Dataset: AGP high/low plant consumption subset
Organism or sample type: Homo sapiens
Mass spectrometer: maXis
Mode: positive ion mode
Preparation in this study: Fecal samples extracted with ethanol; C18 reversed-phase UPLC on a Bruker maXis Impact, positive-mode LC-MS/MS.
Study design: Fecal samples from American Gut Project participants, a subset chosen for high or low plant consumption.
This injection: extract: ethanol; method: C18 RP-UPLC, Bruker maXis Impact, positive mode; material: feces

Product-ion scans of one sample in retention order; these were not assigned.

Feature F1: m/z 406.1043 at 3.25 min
| Peak | peak_mz | norm. int. |
| --- | --- | --- |
| 1 | 78.0327 | 15 |
| 2 | 80.0490 | 2 |
| 3 | 106.0281 | 73 |
| 4 | 107.0322 | 4 |
| 5 | 124.0383 | 100 |
| 6 | 125.0420 | 6 |
| 7 | 229.0582 | 3 |
| 8 | 371.2606 | 2 |
| 9 | 406.1035 | 13 |

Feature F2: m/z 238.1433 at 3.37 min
| Peak | peak_mz | norm. int. |
| --- | --- | --- |
| 1 | 91.0538 | 3 |
| 2 | 95.0916 | 2 |
| 3 | 109.0628 | 5 |
| 4 | 111.0760 | 2 |
| 5 | 136.0732 | 3 |
| 6 | 136.1131 | 17 |
| 7 | 137.0975 | 4 |
| 8 | 148.0753 | 10 |
| 9 | 149.0800 | 5 |
| 10 | 178.1231 | 95 |
| 11 | 179.1232 | 7 |
| 12 | 193.1590 | 2 |
| 13 | 220.1264 | 2 |
| 14 | 238.1452 | 100 |

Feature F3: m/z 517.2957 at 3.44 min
| Peak | peak_mz | norm. int. |
| --- | --- | --- |
| 1 | 89.0579 | 7 |
| 2 | 93.0681 | 5 |
| 3 | 121.1004 | 6 |
| 4 | 133.0858 | 5 |
| 5 | 139.1107 | 3 |
| 6 | 155.1030 | 4 |
| 7 | 157.0999 | 4 |
| 8 | 177.1149 | 6 |
| 9 | 182.0822 | 5 |
| 10 | 217.1234 | 4 |
| 11 | 514.2458 | 5 |
| 12 | 514.3198 | 5 |
| 13 | 515.2911 | 4 |
| 14 | 517.2958 | 100 |

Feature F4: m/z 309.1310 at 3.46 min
| Peak | peak_mz | norm. int. |
| --- | --- | --- |
| 1 | 82.0736 | 8 |
| 2 | 107.0858 | 24 |
| 3 | 119.0838 | 10 |
| 4 | 128.0592 | 8 |
| 5 | 167.1418 | 9 |
| 6 | 188.1013 | 7 |
| 7 | 248.1365 | 7 |
| 8 | 249.1073 | 32 |
| 9 | 249.1458 | 27 |
| 10 | 251.1244 | 9 |
| 11 | 275.1966 | 8 |
| 12 | 307.1641 | 17 |
| 13 | 307.2952 | 7 |
| 14 | 309.1329 | 100 |

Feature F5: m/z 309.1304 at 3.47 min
| Peak | peak_mz | norm. int. |
| --- | --- | --- |
| 1 | 79.0559 | 15 |
| 2 | 85.0686 | 16 |
| 3 | 97.1037 | 15 |
| 4 | 119.0798 | 14 |
| 5 | 125.0938 | 50 |
| 6 | 167.1106 | 13 |
| 7 | 167.1456 | 20 |
| 8 | 171.1592 | 16 |
| 9 | 248.9779 | 16 |
| 10 | 249.1136 | 61 |
| 11 | 249.1433 | 72 |
| 12 | 275.2007 | 20 |
| 13 | 307.1579 | 20 |
| 14 | 309.1324 | 100 |

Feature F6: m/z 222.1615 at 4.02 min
| Peak | peak_mz | norm. int. |
| --- | --- | --- |
| 1 | 95.0845 | 5 |
| 2 | 133.0253 | 5 |
| 3 | 147.0809 | 9 |
| 4 | 151.0715 | 5 |
| 5 | 160.0886 | 5 |
| 6 | 165.0923 | 6 |
| 7 | 179.1080 | 25 |
| 8 | 180.1123 | 5 |
| 9 | 188.9223 | 6 |
| 10 | 191.1119 | 6 |
| 11 | 197.1409 | 5 |
| 12 | 207.1368 | 91 |
| 13 | 208.1428 | 22 |
| 14 | 222.1612 | 100 |

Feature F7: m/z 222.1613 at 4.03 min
| Peak | peak_mz | norm. int. |
| --- | --- | --- |
| 1 | 79.0518 | 7 |
| 2 | 81.0685 | 8 |
| 3 | 133.0987 | 8 |
| 4 | 135.0827 | 7 |
| 5 | 145.0612 | 5 |
| 6 | 147.0795 | 10 |
| 7 | 164.1483 | 7 |
| 8 | 166.0976 | 6 |
| 9 | 179.1052 | 18 |
| 10 | 182.9940 | 5 |
| 11 | 189.1237 | 8 |
| 12 | 207.1378 | 89 |
| 13 | 208.1444 | 7 |
| 14 | 222.1616 | 100 |

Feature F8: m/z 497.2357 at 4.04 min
| Peak | peak_mz | norm. int. |
| --- | --- | --- |
| 1 | 81.0695 | 6 |
| 2 | 105.0678 | 6 |
| 3 | 109.1017 | 4 |
| 4 | 119.0854 | 6 |
| 5 | 133.0997 | 7 |
| 6 | 171.1384 | 16 |
| 7 | 175.1507 | 5 |
| 8 | 317.1729 | 5 |
| 9 | 375.2116 | 5 |
| 10 | 435.2337 | 13 |
| 11 | 436.2452 | 7 |
| 12 | 437.2155 | 11 |
| 13 | 495.2565 | 88 |
| 14 | 497.2362 | 100 |

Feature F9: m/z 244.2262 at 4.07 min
| Peak | peak_mz | norm. int. |
| --- | --- | --- |
| 1 | 81.0694 | 12 |
| 2 | 85.0669 | 4 |
| 3 | 107.0825 | 4 |
| 4 | 123.1150 | 15 |
| 5 | 125.0894 | 3 |
| 6 | 147.1133 | 3 |
| 7 | 181.1612 | 3 |
| 8 | 184.2029 | 8 |
| 9 | 185.2098 | 3 |
| 10 | 202.2166 | 100 |
| 11 | 203.2298 | 3 |
| 12 | 226.2230 | 8 |
| 13 | 227.2240 | 4 |
| 14 | 244.2288 | 51 |

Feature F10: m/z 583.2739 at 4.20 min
| Peak | peak_mz | norm. int. |
| --- | --- | --- |
| 1 | 87.0426 | 7 |
| 2 | 89.0581 | 5 |
| 3 | 95.0861 | 4 |
| 4 | 119.0846 | 5 |
| 5 | 133.0853 | 5 |
| 6 | 159.1152 | 4 |
| 7 | 171.1371 | 31 |
| 8 | 201.1644 | 5 |
| 9 | 401.2277 | 5 |
| 10 | 461.2511 | 3 |
| 11 | 521.2725 | 10 |
| 12 | 523.2482 | 11 |
| 13 | 581.2935 | 100 |
| 14 | 583.2722 | 92 |

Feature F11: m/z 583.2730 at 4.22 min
| Peak | peak_mz | norm. int. |
| --- | --- | --- |
| 1 | 87.0427 | 7 |
| 2 | 89.0583 | 5 |
| 3 | 119.0837 | 4 |
| 4 | 133.0859 | 6 |
| 5 | 145.1005 | 4 |
| 6 | 171.1376 | 23 |
| 7 | 201.1643 | 5 |
| 8 | 401.2309 | 5 |
| 9 | 403.2073 | 5 |
| 10 | 463.2328 | 4 |
| 11 | 521.2706 | 9 |
| 12 | 523.2518 | 16 |
| 13 | 581.2920 | 100 |
| 14 | 583.2739 | 93 |

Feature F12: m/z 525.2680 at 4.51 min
| Peak | peak_mz | norm. int. |
| --- | --- | --- |
| 1 | 93.0676 | 3 |
| 2 | 107.0836 | 4 |
| 3 | 119.0839 | 6 |
| 4 | 121.0997 | 3 |
| 5 | 147.1155 | 4 |
| 6 | 199.1682 | 12 |
| 7 | 203.1797 | 5 |
| 8 | 345.2049 | 4 |
| 9 | 405.2234 | 7 |
| 10 | 411.1626 | 4 |
| 11 | 463.2668 | 5 |
| 12 | 465.2476 | 18 |
| 13 | 523.2870 | 46 |
| 14 | 525.2679 | 100 |

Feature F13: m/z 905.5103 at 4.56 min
| Peak | peak_mz | norm. int. |
| --- | --- | --- |
| 1 | 89.0589 | 2 |
| 2 | 821.5989 | 9 |
| 3 | 822.6077 | 3 |
| 4 | 825.5538 | 100 |
| 5 | 826.5582 | 42 |
| 6 | 827.5599 | 10 |
| 7 | 828.5600 | 2 |

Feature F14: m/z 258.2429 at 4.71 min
| Peak | peak_mz | norm. int. |
| --- | --- | --- |
| 1 | 85.0992 | 1 |
| 2 | 86.0592 | 2 |
| 3 | 90.0591 | 2 |
| 4 | 93.0665 | 1 |
| 5 | 212.2123 | 1 |
| 6 | 212.2462 | 1 |
| 7 | 213.2364 | 1 |
| 8 | 230.2477 | 36 |
| 9 | 231.2526 | 3 |
| 10 | 240.2343 | 11 |
| 11 | 258.2422 | 100 |

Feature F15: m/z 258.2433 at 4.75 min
| Peak | peak_mz | norm. int. |
| --- | --- | --- |
| 1 | 85.1013 | 1 |
| 2 | 153.1287 | 1 |
| 3 | 212.2348 | 2 |
| 4 | 230.2472 | 44 |
| 5 | 231.2494 | 3 |
| 6 | 240.2331 | 22 |
| 7 | 241.2313 | 1 |
| 8 | 258.2425 | 100 |

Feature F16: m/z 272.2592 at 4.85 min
| Peak | peak_mz | norm. int. |
| --- | --- | --- |
| 1 | 95.0839 | 5 |
| 2 | 105.0724 | 4 |
| 3 | 109.1019 | 6 |
| 4 | 121.0997 | 3 |
| 5 | 135.1165 | 6 |
| 6 | 153.1286 | 3 |
| 7 | 177.1651 | 3 |
| 8 | 212.2344 | 19 |
| 9 | 213.2355 | 3 |
| 10 | 230.2481 | 94 |
| 11 | 231.2489 | 13 |
| 12 | 254.2499 | 18 |
| 13 | 270.3135 | 15 |
| 14 | 272.2591 | 100 |

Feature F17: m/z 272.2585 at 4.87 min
| Peak | peak_mz | norm. int. |
| --- | --- | --- |
| 1 | 87.0425 | 3 |
| 2 | 93.0698 | 3 |
| 3 | 95.0845 | 4 |
| 4 | 109.1031 | 5 |
| 5 | 127.1100 | 3 |
| 6 | 141.0737 | 3 |
| 7 | 161.1305 | 4 |
| 8 | 177.1281 | 2 |
| 9 | 212.2376 | 14 |
| 10 | 230.2484 | 100 |
| 11 | 231.2508 | 16 |
| 12 | 254.2513 | 18 |
| 13 | 270.3156 | 10 |
| 14 | 272.2591 | 92 |

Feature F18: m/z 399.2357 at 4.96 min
| Peak | peak_mz | norm. int. |
| --- | --- | --- |
| 1 | 95.0860 | 3 |
| 2 | 100.0723 | 2 |
| 3 | 121.0992 | 2 |
| 4 | 131.9630 | 3 |
| 5 | 149.1306 | 2 |
| 6 | 217.1940 | 3 |
| 7 | 258.1436 | 2 |
| 8 | 271.1498 | 2 |
| 9 | 277.2207 | 2 |
| 10 | 281.1362 | 11 |
| 11 | 296.2956 | 3 |
| 12 | 397.2596 | 6 |
| 13 | 397.3344 | 2 |
| 14 | 399.2347 | 100 |

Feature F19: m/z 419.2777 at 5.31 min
| Peak | peak_mz | norm. int. |
| --- | --- | --- |
| 1 | 81.0678 | 1 |
| 2 | 83.0110 | 1 |
| 3 | 95.0847 | 1 |
| 4 | 110.0699 | 3 |
| 5 | 121.0646 | 1 |
| 6 | 133.0836 | 1 |
| 7 | 156.0775 | 1 |
| 8 | 163.1137 | 1 |
| 9 | 163.1454 | 1 |
| 10 | 165.0939 | 2 |
| 11 | 179.1796 | 3 |
| 12 | 227.2014 | 17 |
| 13 | 417.2834 | 1 |
| 14 | 419.2776 | 100 |

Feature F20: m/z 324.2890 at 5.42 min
| Peak | peak_mz | norm. int. |
| --- | --- | --- |
| 1 | 93.0699 | 16 |
| 2 | 95.0561 | 16 |
| 3 | 97.0997 | 24 |
| 4 | 121.1012 | 23 |
| 5 | 135.1177 | 18 |
| 6 | 137.1310 | 22 |
| 7 | 139.1094 | 17 |
| 8 | 171.1422 | 19 |
| 9 | 265.2573 | 52 |
| 10 | 283.2624 | 17 |
| 11 | 305.2928 | 19 |
| 12 | 308.2622 | 19 |
| 13 | 313.8155 | 18 |
| 14 | 324.2852 | 100 |

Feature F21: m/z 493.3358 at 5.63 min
| Peak | peak_mz | norm. int. |
| --- | --- | --- |
| 1 | 81.0694 | 3 |
| 2 | 89.0586 | 2 |
| 3 | 95.0852 | 3 |
| 4 | 227.2006 | 100 |
| 5 | 228.2046 | 14 |
| 6 | 375.2477 | 2 |
| 7 | 435.2674 | 3 |

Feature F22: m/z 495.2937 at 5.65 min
| Peak | peak_mz | norm. int. |
| --- | --- | --- |
| 1 | 81.0683 | 4 |
| 2 | 89.0594 | 3 |
| 3 | 109.1002 | 5 |
| 4 | 121.1008 | 3 |
| 5 | 133.0836 | 3 |
| 6 | 227.2002 | 100 |
| 7 | 228.2049 | 12 |
| 8 | 229.2099 | 2 |
| 9 | 375.2523 | 5 |
| 10 | 433.2947 | 3 |
| 11 | 435.2722 | 11 |
| 12 | 436.2778 | 3 |
| 13 | 493.3115 | 17 |
| 14 | 495.2922 | 84 |

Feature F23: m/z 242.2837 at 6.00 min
| Peak | peak_mz | norm. int. |
| --- | --- | --- |
| 1 | 85.1002 | 10 |
| 2 | 96.9355 | 4 |
| 3 | 111.0774 | 3 |
| 4 | 124.0422 | 4 |
| 5 | 137.0597 | 3 |
| 6 | 145.0866 | 3 |
| 7 | 182.1621 | 3 |
| 8 | 202.1544 | 2 |
| 9 | 202.8094 | 3 |
| 10 | 206.1802 | 2 |
| 11 | 226.1753 | 2 |
| 12 | 242.2842 | 100 |

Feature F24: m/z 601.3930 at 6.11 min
| Peak | peak_mz | norm. int. |
| --- | --- | --- |
| 1 | 133.0848 | 1 |
| 2 | 171.1370 | 2 |
| 3 | 172.1411 | 1 |
| 4 | 255.2307 | 2 |
| 5 | 359.2920 | 1 |
| 6 | 457.2773 | 1 |
| 7 | 601.3925 | 100 |

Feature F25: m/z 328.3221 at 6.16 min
| Peak | peak_mz | norm. int. |
| --- | --- | --- |
| 1 | 90.0904 | 100 |
| 2 | 91.0933 | 5 |
| 3 | 95.0831 | 13 |
| 4 | 97.1027 | 4 |
| 5 | 121.1008 | 4 |
| 6 | 135.1226 | 4 |
| 7 | 149.1324 | 3 |
| 8 | 239.2384 | 4 |
| 9 | 253.2218 | 4 |
| 10 | 281.2558 | 5 |
| 11 | 310.3113 | 9 |
| 12 | 311.2972 | 5 |
| 13 | 326.3766 | 4 |
| 14 | 328.3256 | 37 |

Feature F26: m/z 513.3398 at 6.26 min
| Peak | peak_mz | norm. int. |
| --- | --- | --- |
| 1 | 80.0535 | 1 |
| 2 | 81.0684 | 1 |
| 3 | 135.1162 | 1 |
| 4 | 170.1538 | 1 |
| 5 | 221.1397 | 1 |
| 6 | 233.2333 | 1 |
| 7 | 255.2294 | 2 |
| 8 | 315.2785 | 1 |
| 9 | 369.2275 | 2 |
| 10 | 438.2934 | 1 |
| 11 | 510.2495 | 1 |
| 12 | 511.3220 | 1 |
| 13 | 511.3673 | 2 |
| 14 | 513.3398 | 100 |

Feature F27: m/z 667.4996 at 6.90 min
| Peak | peak_mz | norm. int. |
| --- | --- | --- |
| 1 | 89.0584 | 7 |
| 2 | 133.0852 | 9 |
| 3 | 177.1115 | 3 |
| 4 | 283.2624 | 6 |
| 5 | 297.2783 | 100 |
| 6 | 298.2813 | 19 |
| 7 | 299.2827 | 2 |
| 8 | 545.3793 | 2 |
| 9 | 665.4214 | 14 |

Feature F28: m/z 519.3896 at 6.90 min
| Peak | peak_mz | norm. int. |
| --- | --- | --- |
| 1 | 83.0843 | 4 |
| 2 | 89.0591 | 6 |
| 3 | 133.0845 | 3 |
| 4 | 143.1061 | 4 |
| 5 | 171.1375 | 100 |
| 6 | 172.1422 | 16 |
| 7 | 199.1688 | 95 |
| 8 | 200.1707 | 9 |
| 9 | 227.1993 | 23 |
| 10 | 228.2018 | 3 |
| 11 | 283.2633 | 24 |
| 12 | 284.2643 | 4 |
| 13 | 309.2785 | 8 |
| 14 | 516.3234 | 4 |

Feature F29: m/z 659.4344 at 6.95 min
| Peak | peak_mz | norm. int. |
| --- | --- | --- |
| 1 | 89.0584 | 2 |
| 2 | 133.0844 | 1 |
| 3 | 177.1120 | 1 |
| 4 | 227.1991 | 1 |
| 5 | 283.2656 | 2 |
| 6 | 284.2667 | 2 |
| 7 | 285.2685 | 1 |
| 8 | 311.2969 | 3 |
| 9 | 403.1907 | 1 |
| 10 | 613.4294 | 1 |
| 11 | 656.4065 | 3 |
| 12 | 656.9056 | 2 |
| 13 | 657.4530 | 9 |
| 14 | 659.4340 | 100 |

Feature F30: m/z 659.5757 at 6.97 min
| Peak | peak_mz | norm. int. |
| --- | --- | --- |
| 1 | 89.0780 | 1 |
| 2 | 95.1040 | 1 |
| 3 | 177.1506 | 1 |
| 4 | 227.2495 | 2 |
| 5 | 283.3224 | 2 |
| 6 | 284.3270 | 2 |
| 7 | 311.3602 | 2 |
| 8 | 343.4096 | 1 |
| 9 | 403.2828 | 1 |
| 10 | 416.4528 | 1 |
| 11 | 613.5568 | 1 |
| 12 | 656.5523 | 2 |
| 13 | 657.5965 | 15 |
| 14 | 659.5772 | 100 |
